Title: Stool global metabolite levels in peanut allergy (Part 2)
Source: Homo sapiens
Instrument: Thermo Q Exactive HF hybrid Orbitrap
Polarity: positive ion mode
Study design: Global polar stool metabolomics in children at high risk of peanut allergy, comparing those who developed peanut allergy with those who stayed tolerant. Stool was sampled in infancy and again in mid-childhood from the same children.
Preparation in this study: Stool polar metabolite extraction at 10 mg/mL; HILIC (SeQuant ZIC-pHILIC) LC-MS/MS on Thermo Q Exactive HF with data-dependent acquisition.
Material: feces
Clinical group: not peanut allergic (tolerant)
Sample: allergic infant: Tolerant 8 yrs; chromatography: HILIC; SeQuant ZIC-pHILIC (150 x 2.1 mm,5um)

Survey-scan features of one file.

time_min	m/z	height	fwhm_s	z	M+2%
4.95	296.111	1.4e5	43	-	-
4.95	236.096	1.4e5	20	-	-
4.95	95.061	1.3e5	32	-	-
4.95	299.159	1.3e5	76	-	-
4.98	162.113	4.0e5	21	-	-
4.98	86.097	3.0e5	41	-	-
4.98	155.071	2.3e5	32	-	-
4.98	302.151	2.1e5	42	-	-
4.98	282.135	1.8e5	73	-	-
4.98	248.104	1.7e5	33	-	-
4.98	212.128	1.4e5	38	-	-
4.98	300.193	1.4e5	35	-	-
5.00	304.186	2.3e5	44	-	-
5.00	231.135	2.1e5	9	-	-
5.00	228.106	1.4e5	30	-	-
5.03	234.133	1.8e5	49	-	-
5.05	185.081	4.8e5	40	-	-
5.05	254.102	4.1e5	42	-	-
5.05	225.087	3.3e5	16	-	-
5.05	255.135	2.5e5	58	-	-
5.05	216.102	2.3e5	24	-	-
5.05	304.188	2.3e5	35	-	-
5.05	240.143	1.8e5	63	-	-
5.05	232.119	1.7e5	24	-	-
5.05	227.140	1.6e5	19	-	-
5.05	230.138	1.5e5	51	-	-
5.05	290.125	1.5e5	33	-	-
5.05	149.071	1.3e5	17	-	-
5.07	248.185	7.9e5	40	1	-
5.07	202.108	6.6e5	36	-	-
5.07	222.076	4.9e5	17	-	-
5.07	128.071	3.5e5	23	-	-
5.07	263.140	2.4e5	31	-	-
5.07	156.066	2.2e5	35	-	-
5.07	201.095	2.2e5	9	-	-
5.07	248.148	2.0e5	14	-	-
5.07	222.116	1.5e5	21	-	-
5.07	470.263	1.4e5	20	-	-
5.07	204.087	1.4e5	21	-	-
5.07	285.143	1.3e5	25	-	-
